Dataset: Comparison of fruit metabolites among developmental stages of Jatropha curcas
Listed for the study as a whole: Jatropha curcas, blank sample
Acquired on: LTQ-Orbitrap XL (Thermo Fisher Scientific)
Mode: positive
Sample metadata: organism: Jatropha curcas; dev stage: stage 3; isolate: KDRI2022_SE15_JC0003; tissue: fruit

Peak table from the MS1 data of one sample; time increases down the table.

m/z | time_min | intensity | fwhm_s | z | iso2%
859.341 | 21.84 | 3.0e5 | 9 | 1 | -
914.213 | 21.84 | 2.1e5 | 7 | 2 | -
601.119 | 21.84 | 5.6e4 | 21 | 1 | -
397.169 | 21.87 | 1.3e5 | 12 | 2 | -
1123.678 | 21.87 | 9.8e4 | 19 | 1 | -
643.130 | 21.87 | 3.8e4 | 10 | - | -
1119.727 | 21.87 | 3.8e4 | 32 | - | -
521.129 | 21.93 | 2.5e5 | 10 | 1 | -
540.244 | 21.93 | 2.2e5 | 8 | 1 | -
899.208 | 21.93 | 6.1e4 | 8 | 2 | -
201.008 | 21.93 | 5.1e4 | 27 | - | -
547.176 | 21.93 | 3.9e4 | 7 | - | -
479.155 | 21.93 | 3.8e4 | 10 | - | -
533.259 | 21.95 | 7.4e4 | 10 | 1 | -
327.574 | 21.95 | 4.5e4 | 10 | - | -
606.182 | 21.98 | 1.8e5 | 8 | 1 | -
571.145 | 21.98 | 8.7e4 | 10 | 1 | -
507.280 | 21.98 | 8.6e4 | 7 | 1 | -
375.238 | 21.98 | 5.6e4 | 7 | - | -
1021.262 | 21.98 | 4.7e4 | 7 | - | -
885.229 | 22.01 | 8.8e4 | 8 | 2 | -
287.149 | 22.01 | 7.2e4 | 8 | 1 | -
433.100 | 22.01 | 7.0e4 | 8 | - | -
336.192 | 22.01 | 5.6e4 | 7 | - | -
636.193 | 22.01 | 4.3e4 | 8 | - | -
1373.233 | 22.04 | 2.3e5 | 8 | 1 | 31
619.166 | 22.04 | 2.2e5 | 8 | 1 | -
965.084 | 22.04 | 2.2e5 | 10 | 1 | 28
963.108 | 22.04 | 1.5e5 | 10 | 1 | 16
483.045 | 22.04 | 8.7e4 | 8 | 2 | -
502.564 | 22.04 | 8.2e4 | 10 | 2 | -
1280.475 | 22.04 | 5.3e4 | 8 | 2 | -
490.040 | 22.07 | 1.1e5 | 10 | 2 | -
510.553 | 22.07 | 8.5e4 | 10 | 2 | -
506.048 | 22.07 | 8.2e4 | 10 | - | -
518.539 | 22.07 | 6.1e4 | 10 | 2 | -
854.320 | 22.07 | 5.8e4 | 10 | 3 | -
235.175 | 22.07 | 5.7e4 | 39 | - | -
960.099 | 22.07 | 5.0e4 | 8 | 2 | -
498.026 | 22.07 | 4.2e4 | 7 | - | -
445.302 | 22.10 | 9.4e4 | 9 | - | -
967.591 | 22.10 | 5.8e4 | 7 | - | -
771.080 | 22.10 | 3.8e4 | 12 | - | -
153.018 | 22.12 | 1.3e5 | 24 | - | -
767.073 | 22.12 | 1.2e5 | 10 | 1 | -
815.058 | 22.12 | 6.8e4 | 25 | 1 | -
505.265 | 22.12 | 5.1e4 | 9 | - | -
977.088 | 22.15 | 1.4e5 | 19 | 1 | 14
858.980 | 22.15 | 6.4e4 | 13 | - | -
975.141 | 22.15 | 4.7e4 | 21 | - | -
235.185 | 22.18 | 8.4e4 | 52 | - | -
518.045 | 22.18 | 8.1e4 | 13 | - | -
1387.212 | 22.21 | 2.9e5 | 8 | 1 | 37
979.064 | 22.21 | 1.1e5 | 15 | 1 | -
256.547 | 22.21 | 9.9e4 | 8 | 2 | -
455.095 | 22.21 | 7.8e4 | 10 | 1 | -
993.061 | 22.21 | 5.4e4 | 19 | 1 | -
264.533 | 22.21 | 5.1e4 | 8 | - | -
785.059 | 22.21 | 4.6e4 | 19 | - | -
347.134 | 22.21 | 4.3e4 | 8 | - | -
313.069 | 22.21 | 4.1e4 | 12 | - | -
788.092 | 22.23 | 9.7e4 | 21 | - | -
713.083 | 22.23 | 4.5e4 | 10 | 2 | -
1026.469 | 22.23 | 4.3e4 | 8 | 2 | -
858.645 | 22.26 | 4.4e4 | 19 | - | -
974.138 | 22.29 | 2.0e5 | 21 | - | -
517.543 | 22.29 | 1.1e5 | 19 | - | -
859.314 | 22.29 | 5.3e4 | 13 | - | -
797.084 | 22.29 | 5.1e4 | 14 | 1 | -
873.058 | 22.29 | 4.7e4 | 19 | 1 | -
1138.123 | 22.32 | 5.7e4 | 36 | 1 | 40
477.703 | 22.32 | 4.3e4 | 7 | 2 | -
813.079 | 22.35 | 4.2e5 | 16 | 1 | 10
1000.127 | 22.38 | 1.6e5 | 16 | 1 | 14
426.233 | 22.41 | 3.6e5 | 8 | 1 | -
462.698 | 22.41 | 1.5e5 | 8 | 2 | -
619.093 | 22.41 | 8.1e4 | 15 | 1 | -
659.361 | 22.41 | 6.1e4 | 8 | - | -
251.034 | 22.44 | 1.4e5 | 246 | 1 | -
933.063 | 22.47 | 1.4e5 | 11 | 1 | 16
235.175 | 22.47 | 6.3e4 | 53 | - | -
1120.112 | 22.47 | 4.2e4 | 9 | 1 | -
323.113 | 22.51 | 3.9e4 | 7 | - | -
533.259 | 22.54 | 1.1e5 | 9 | - | -
252.087 | 22.54 | 6.2e4 | 11 | - | -
177.034 | 22.60 | 4.1e5 | 88 | - | -
465.103 | 22.60 | 1.4e5 | 9 | 1 | -
938.098 | 22.63 | 2.1e5 | 51 | 1 | -
579.171 | 22.63 | 1.9e5 | 9 | 1 | -
1124.143 | 22.63 | 1.8e5 | 51 | 1 | -
1011.095 | 22.63 | 1.3e5 | 9 | 1 | 14
297.058 | 22.63 | 5.2e4 | 52 | - | -
235.174 | 22.63 | 4.6e4 | 17 | - | -
534.937 | 22.63 | 4.0e4 | 17 | 3 | -
511.224 | 22.66 | 7.0e4 | 8 | - | -
816.354 | 22.66 | 5.8e4 | 6 | 2 | -
505.264 | 22.66 | 4.3e4 | 11 | - | -
1198.144 | 22.66 | 3.9e4 | 13 | - | -
973.117 | 22.69 | 1.5e5 | 8 | 1 | -
411.951 | 22.69 | 7.0e4 | 24 | - | -
1160.164 | 22.69 | 6.7e4 | 11 | 1 | -
516.201 | 22.72 | 1.7e5 | 9 | 1 | -
130.008 | 22.75 | 2.6e5 | 156 | - | -
171.035 | 22.75 | 9.2e4 | 364 | - | -
245.175 | 22.75 | 7.0e4 | 10 | - | -
435.092 | 22.78 | 1.9e5 | 10 | 1 | -
309.097 | 22.78 | 1.4e5 | 10 | - | -
443.097 | 22.78 | 9.5e4 | 11 | 1 | -
496.145 | 22.78 | 6.1e4 | 10 | 1 | -
327.107 | 22.78 | 6.0e4 | 10 | - | -
147.044 | 22.78 | 5.4e4 | 10 | - | -
622.140 | 22.78 | 5.3e4 | 8 | - | -
811.063 | 22.85 | 9.6e4 | 11 | 1 | -
601.119 | 22.85 | 9.2e4 | 10 | 1 | -
847.120 | 22.85 | 8.5e4 | 21 | - | -
998.111 | 22.85 | 4.8e4 | 11 | - | -
742.125 | 22.88 | 3.1e5 | 10 | 1 | 10
683.304 | 22.88 | 5.3e4 | 10 | 2 | -
437.182 | 22.88 | 4.9e4 | 8 | - | -
1034.169 | 22.88 | 4.4e4 | 17 | - | -
569.186 | 22.91 | 2.5e5 | 8 | 1 | -
271.165 | 22.91 | 4.9e4 | 13 | - | -
585.124 | 22.91 | 4.1e4 | 9 | - | -
512.712 | 22.94 | 7.2e4 | 9 | 2 | -
179.013 | 22.94 | 6.1e4 | 191 | - | -
618.290 | 22.98 | 4.1e5 | 7 | 2 | -
923.115 | 22.98 | 1.9e5 | 19 | 1 | 12
1110.164 | 22.98 | 7.6e4 | 17 | 1 | 26
818.412 | 23.01 | 2.2e5 | 886 | - | -
132.004 | 23.01 | 1.5e5 | 130 | - | -
323.112 | 23.01 | 8.9e4 | 9 | - | -
437.144 | 23.04 | 3.7e5 | 7 | 1 | -
617.282 | 23.04 | 1.6e5 | 7 | 2 | -
331.154 | 23.04 | 1.3e5 | 7 | 1 | -
540.244 | 23.04 | 7.6e4 | 9 | - | -
1011.095 | 23.04 | 4.8e4 | 13 | - | -
541.615 | 23.07 | 8.4e4 | 80 | - | -
470.732 | 23.07 | 5.6e4 | 7 | - | -
176.013 | 23.10 | 1.0e5 | 358 | - | -
303.013 | 23.13 | 4.1e4 | 11 | - | -
538.228 | 23.16 | 1.1e5 | 9 | 1 | -
341.138 | 23.16 | 1.1e5 | 9 | - | -
130.526 | 23.16 | 6.0e4 | 172 | - | -
235.096 | 23.16 | 4.0e4 | 9 | - | -
520.232 | 23.19 | 1.5e5 | 16 | 1 | -
435.128 | 23.22 | 3.7e5 | 13 | 1 | -
1157.335 | 23.22 | 1.1e5 | 7 | 1 | -
339.107 | 23.22 | 6.8e4 | 9 | - | -
357.118 | 23.22 | 4.1e4 | 9 | - | -
305.065 | 23.25 | 1.6e5 | 9 | 1 | -
799.099 | 23.28 | 5.6e4 | 18 | 1 | -
177.034 | 23.31 | 3.6e5 | 11 | - | -
547.144 | 23.37 | 1.5e5 | 9 | 1 | -
373.222 | 23.37 | 5.4e4 | 11 | - | -
211.169 | 23.37 | 5.3e4 | 9 | - | -
1131.080 | 23.41 | 5.2e4 | 22 | 1 | -
1002.142 | 23.44 | 2.9e5 | 15 | 1 | 15
505.040 | 23.44 | 3.8e4 | 15 | 2 | -
993.084 | 23.44 | 3.8e4 | 15 | - | -
127.039 | 23.53 | 1.3e5 | 21 | - | -
227.164 | 23.53 | 5.7e4 | 24 | - | -
153.127 | 23.56 | 9.3e4 | 9 | - | -
411.700 | 23.56 | 8.1e4 | 97 | 2 | -
350.217 | 23.56 | 6.5e4 | 9 | - | -
235.186 | 23.59 | 6.8e4 | 135 | - | -
331.154 | 23.59 | 5.4e4 | 11 | - | -
391.175 | 23.59 | 4.1e4 | 8 | - | -
361.165 | 23.62 | 5.9e4 | 9 | - | -
273.167 | 23.62 | 4.0e4 | 21 | - | -
163.075 | 23.66 | 9.1e4 | 11 | - | -
251.185 | 23.66 | 7.3e4 | 19 | 1 | -
297.040 | 23.66 | 5.3e4 | 244 | - | -
131.049 | 23.66 | 4.5e4 | 11 | - | -
172.133 | 23.66 | 4.3e4 | 15 | - | -
415.699 | 23.66 | 4.2e4 | 25 | - | -
177.034 | 23.69 | 3.8e5 | 23 | - | -
151.039 | 23.69 | 6.9e4 | 26 | - | -
293.102 | 23.72 | 7.7e4 | 9 | 1 | -
211.169 | 23.78 | 3.6e5 | 10 | 1 | -
395.204 | 23.78 | 6.8e4 | 8 | - | -
235.174 | 23.78 | 6.0e4 | 30 | - | -
843.089 | 23.81 | 3.7e4 | 17 | 1 | -
428.249 | 23.88 | 2.3e5 | 8 | 1 | -
295.102 | 23.88 | 4.6e4 | 9 | - | -
603.171 | 23.88 | 4.5e4 | 8 | - | -
127.039 | 23.91 | 1.2e5 | 199 | - | -
207.985 | 23.91 | 4.4e4 | 257 | - | -
331.154 | 23.94 | 4.1e4 | 9 | - | -
171.149 | 23.97 | 3.8e5 | 173 | - | -
177.034 | 23.97 | 3.6e5 | 17 | - | -
199.029 | 24.00 | 2.6e5 | 430 | - | -
235.176 | 24.00 | 7.8e4 | 64 | - | -
940.142 | 24.03 | 2.4e5 | 15 | 1 | 11
289.165 | 24.03 | 1.1e5 | 11 | - | -
253.143 | 24.03 | 4.0e4 | 11 | - | -
306.191 | 24.03 | 3.9e4 | 9 | - | -
908.116 | 24.06 | 4.9e4 | 13 | 1 | -
153.018 | 24.06 | 4.1e4 | 23 | - | -
417.118 | 24.10 | 3.0e5 | 9 | 1 | -
428.249 | 24.10 | 1.8e5 | 9 | - | -
241.204 | 24.10 | 1.0e5 | 11 | 2 | -
885.378 | 24.10 | 6.5e4 | 8 | 1 | -
449.108 | 24.10 | 4.4e4 | 26 | - | -
295.102 | 24.10 | 4.3e4 | 8 | - | -
199.180 | 24.13 | 7.2e4 | 786 | - | -
563.933 | 24.13 | 7.1e4 | 7 | - | -
433.113 | 24.16 | 1.3e5 | 11 | 1 | -
192.061 | 24.19 | 6.3e4 | 451 | - | -
148.019 | 24.22 | 4.4e4 | 285 | - | -
293.102 | 24.25 | 5.2e4 | 9 | - | -
299.076 | 24.28 | 1.1e5 | 11 | - | -
586.119 | 24.31 | 7.3e4 | 9 | 1 | -
811.063 | 24.35 | 4.0e5 | 11 | 1 | 11
998.111 | 24.35 | 1.2e5 | 13 | 1 | -
225.149 | 24.38 | 4.0e4 | 11 | - | -
305.066 | 24.41 | 8.9e4 | 9 | - | -
132.004 | 24.44 | 1.8e5 | 162 | - | -
585.124 | 24.47 | 9.1e4 | 11 | - | -
275.091 | 24.50 | 1.8e5 | 9 | - | -
185.081 | 24.50 | 1.1e5 | 11 | - | -
587.103 | 24.56 | 3.0e5 | 9 | 1 | -
774.152 | 24.59 | 1.0e5 | 11 | 1 | -
415.449 | 24.59 | 5.8e4 | 37 | - | -
177.034 | 24.69 | 3.4e5 | 36 | - | -
439.069 | 24.69 | 8.7e4 | 11 | 1 | -
130.159 | 24.72 | 4.3e4 | 28 | - | -
131.086 | 24.75 | 5.4e4 | 9 | - | -
341.232 | 24.78 | 3.2e5 | 11 | 1 | -
323.222 | 24.78 | 9.4e4 | 11 | 1 | -
496.195 | 24.78 | 8.4e4 | 9 | 2 | -
435.129 | 24.81 | 4.1e4 | 9 | - | -
739.114 | 24.84 | 5.2e4 | 9 | - | -
479.203 | 24.91 | 1.2e5 | 9 | 2 | -
419.191 | 24.91 | 4.3e4 | 34 | - | -
753.093 | 24.91 | 4.1e4 | 13 | 1 | -
235.186 | 24.94 | 8.2e4 | 92 | - | -
235.175 | 24.94 | 7.7e4 | 45 | - | -
130.008 | 24.97 | 2.0e5 | 130 | - | -
585.303 | 25.00 | 4.3e4 | 8 | - | -
145.035 | 25.06 | 4.4e4 | 379 | - | -
177.034 | 25.10 | 3.5e5 | 19 | - | -
439.069 | 25.13 | 9.9e4 | 9 | - | -
141.959 | 25.13 | 7.9e4 | 131 | - | -
179.064 | 25.19 | 3.9e4 | 183 | - | -
182.985 | 25.22 | 9.2e4 | 343 | - | -
113.964 | 25.22 | 4.9e4 | 182 | - | -
193.050 | 25.22 | 4.3e4 | 13 | - | -
699.156 | 25.25 | 1.8e5 | 9 | 1 | 7
111.020 | 25.25 | 7.7e4 | 175 | - | -
511.200 | 25.25 | 4.5e4 | 7 | - | -
171.149 | 25.28 | 3.8e5 | 30 | - | -
177.034 | 25.28 | 3.2e5 | 15 | - | -
465.212 | 25.31 | 1.3e5 | 9 | 1 | -
102.034 | 25.31 | 1.0e5 | 722 | - | -
496.195 | 25.41 | 4.1e4 | 7 | - | -
211.097 | 25.41 | 4.1e4 | 11 | - | -
235.175 | 25.44 | 8.3e4 | 121 | - | -
517.264 | 25.53 | 1.0e5 | 9 | 1 | -
201.993 | 25.53 | 9.0e4 | 473 | - | -
145.050 | 25.56 | 2.4e5 | 37 | - | -
130.526 | 25.56 | 5.0e4 | 47 | - | -
452.240 | 25.59 | 6.3e4 | 7 | - | -
171.149 | 25.63 | 3.7e5 | 19 | - | -
177.034 | 25.63 | 3.2e5 | 26 | - | -
564.268 | 25.66 | 4.2e4 | 11 | - | -
417.118 | 25.75 | 2.4e5 | 9 | 1 | -
141.959 | 25.75 | 7.9e4 | 178 | - | -
102.093 | 25.75 | 4.6e4 | 15 | - | -
347.185 | 25.78 | 3.9e5 | 9 | 1 | -
201.008 | 25.78 | 7.3e4 | 732 | - | -
364.212 | 25.78 | 6.9e4 | 9 | 1 | -
392.243 | 25.78 | 5.0e4 | 11 | - | -
235.185 | 25.81 | 7.5e4 | 39 | 1 | -
534.937 | 25.81 | 5.4e4 | 13 | - | -
102.090 | 25.81 | 3.8e4 | 37 | - | -
180.159 | 25.84 | 5.8e4 | 17 | - | -
107.070 | 25.87 | 7.8e4 | 13 | - | -
185.115 | 25.87 | 4.9e4 | 15 | - | -
208.191 | 25.87 | 4.0e4 | 15 | - | -
524.140 | 25.90 | 3.0e5 | 9 | 1 | -
507.113 | 25.90 | 9.8e4 | 9 | 1 | -
1013.220 | 25.90 | 5.6e4 | 9 | - | -
529.095 | 25.90 | 4.3e4 | 9 | - | -
1115.388 | 25.90 | 3.8e4 | 9 | 1 | -
1063.469 | 25.90 | 3.7e4 | 9 | 2 | -
299.076 | 25.93 | 6.7e4 | 9 | - | -
293.547 | 25.93 | 6.4e4 | 9 | - | -
301.533 | 25.93 | 4.8e4 | 9 | - | -
370.259 | 26.03 | 1.4e5 | 9 | 1 | -
110.020 | 26.03 | 9.0e4 | 283 | - | -
236.165 | 26.03 | 4.6e4 | 233 | - | -
466.264 | 26.15 | 7.8e4 | 11 | 1 | -
535.270 | 26.15 | 5.1e4 | 9 | - | -
171.149 | 26.18 | 3.5e5 | 64 | - | -
145.050 | 26.18 | 2.2e5 | 46 | - | -
812.419 | 26.18 | 1.0e5 | 749 | - | -
342.264 | 26.21 | 1.2e5 | 9 | 1 | -
177.034 | 26.24 | 2.8e5 | 24 | - | -
235.176 | 26.24 | 6.9e4 | 13 | - | -
807.344 | 26.24 | 6.3e4 | 9 | 1 | -
419.191 | 26.24 | 4.8e4 | 28 | - | -
292.202 | 26.34 | 2.4e5 | 13 | 1 | -
599.212 | 26.34 | 4.9e4 | 9 | - | -
481.317 | 26.34 | 4.1e4 | 9 | - | -
269.126 | 26.36 | 2.9e5 | 11 | 1 | -
177.034 | 26.36 | 2.7e5 | 11 | - | -
285.100 | 26.36 | 7.5e4 | 9 | - | -
515.262 | 26.36 | 6.7e4 | 7 | - | -
624.172 | 26.36 | 5.3e4 | 13 | - | -
119.049 | 26.36 | 3.9e4 | 9 | - | -
622.174 | 26.40 | 5.5e4 | 11 | - | -
293.102 | 26.46 | 2.1e5 | 9 | 1 | -
480.150 | 26.46 | 1.1e5 | 9 | 1 | -
558.585 | 26.46 | 4.0e4 | 11 | 3 | -
271.552 | 26.46 | 3.8e4 | 7 | - | -
466.264 | 26.52 | 6.7e4 | 11 | - | -
260.089 | 26.55 | 5.9e4 | 162 | - | -
235.169 | 26.58 | 3.8e4 | 31 | - | -
238.201 | 26.67 | 4.7e5 | 11 | 1 | -
177.034 | 26.67 | 3.0e5 | 93 | - | -
235.175 | 26.67 | 9.1e4 | 71 | - | -
133.086 | 26.67 | 4.4e4 | 7 | - | -
818.914 | 26.70 | 2.0e5 | 886 | - | -
245.115 | 26.70 | 1.8e5 | 13 | - | -
151.096 | 26.70 | 1.3e5 | 15 | - | -
282.021 | 26.70 | 4.7e4 | 158 | - | -
130.526 | 26.76 | 5.1e4 | 35 | - | -
361.164 | 26.82 | 4.0e4 | 9 | - | -
289.107 | 26.85 | 1.2e5 | 9 | - | -
466.264 | 26.88 | 6.9e4 | 11 | - | -
235.187 | 26.92 | 5.3e4 | 15 | - | -
341.232 | 26.95 | 3.9e4 | 11 | - | -
129.127 | 27.04 | 5.3e4 | 17 | - | -
331.154 | 27.17 | 2.6e5 | 9 | 1 | -
207.159 | 27.23 | 2.5e5 | 56 | - | -
209.081 | 27.23 | 4.4e4 | 9 | - | -
811.919 | 27.26 | 3.7e5 | 885 | - | -
173.030 | 27.26 | 1.1e5 | 467 | - | -
127.039 | 27.26 | 9.8e4 | 43 | - | -
150.014 | 27.35 | 6.0e4 | 469 | - | -
235.169 | 27.35 | 3.9e4 | 69 | - | -
130.008 | 27.38 | 1.5e5 | 30 | - | -
819.415 | 27.38 | 9.5e4 | 850 | - | -
179.070 | 27.45 | 4.6e4 | 15 | - | -
569.238 | 27.51 | 3.8e4 | 9 | - | -
132.004 | 27.60 | 1.7e5 | 91 | - | -
235.185 | 27.63 | 8.6e4 | 39 | - | -
102.093 | 27.63 | 4.4e4 | 38 | - | -
235.175 | 27.67 | 8.0e4 | 73 | - | -
534.936 | 27.79 | 5.3e4 | 15 | - | -
171.149 | 27.82 | 3.7e5 | 95 | - | -
102.128 | 27.82 | 1.7e5 | 463 | - | -
130.008 | 27.82 | 1.3e5 | 116 | - | -
183.078 | 27.82 | 6.5e4 | 11 | - | -
419.442 | 27.88 | 3.8e4 | 20 | - | -
600.295 | 27.91 | 8.4e4 | 9 | 1 | -
130.526 | 27.91 | 4.8e4 | 84 | - | -
207.102 | 28.07 | 1.3e5 | 11 | 1 | -
533.297 | 28.07 | 4.9e4 | 9 | 1 | -
132.004 | 28.13 | 1.6e5 | 206 | - | -
177.034 | 28.16 | 2.3e5 | 88 | - | -
235.175 | 28.16 | 8.4e4 | 49 | - | -
834.909 | 28.16 | 7.1e4 | 15 | - | -
535.270 | 28.41 | 4.7e4 | 11 | - | -
415.198 | 28.44 | 1.0e5 | 13 | - | -
345.060 | 28.44 | 4.4e4 | 9 | - | -
131.052 | 28.44 | 3.8e4 | 169 | - | -
171.149 | 28.51 | 3.4e5 | 28 | - | -
237.187 | 28.60 | 9.6e4 | 923 | - | -
247.133 | 28.63 | 7.7e4 | 9 | - | -
235.187 | 28.63 | 5.2e4 | 37 | - | -
102.090 | 28.69 | 3.9e4 | 24 | - | -
534.936 | 28.75 | 6.2e4 | 9 | - | -
125.986 | 28.79 | 6.4e4 | 439 | - | -
235.174 | 28.88 | 8.3e4 | 17 | - | -
794.314 | 28.91 | 9.3e4 | 9 | 1 | -
585.233 | 28.91 | 4.1e4 | 7 | 1 | -
415.699 | 28.94 | 5.0e4 | 24 | - | -
174.128 | 29.03 | 5.7e4 | 911 | - | -
287.055 | 29.06 | 5.1e4 | 13 | - | -
235.185 | 29.09 | 8.6e4 | 52 | - | -
600.295 | 29.13 | 6.2e4 | 7 | 1 | -
235.175 | 29.28 | 7.0e4 | 32 | - | -
282.222 | 29.28 | 4.8e4 | 903 | - | -
171.149 | 29.34 | 3.3e5 | 120 | - | -
553.595 | 29.34 | 4.9e4 | 92 | - | -
230.175 | 29.44 | 4.0e4 | 11 | - | -
235.185 | 29.63 | 8.1e4 | 19 | - | -
235.175 | 29.63 | 7.7e4 | 36 | - | -
102.128 | 29.66 | 1.8e5 | 75 | - | -
367.188 | 29.75 | 6.1e4 | 9 | - | -
173.117 | 29.78 | 1.2e5 | 9 | - | -
155.107 | 29.78 | 1.1e5 | 11 | - | -
184.093 | 29.78 | 5.0e4 | 9 | - | -
535.271 | 29.78 | 4.1e4 | 73 | - | -
130.008 | 29.82 | 1.0e5 | 93 | - | -
625.275 | 29.94 | 9.0e4 | 876 | - | -
341.138 | 29.97 | 6.5e4 | 9 | - | -
213.149 | 30.00 | 4.4e5 | 10 | 1 | -
679.439 | 30.00 | 2.5e5 | 10 | 1 | -
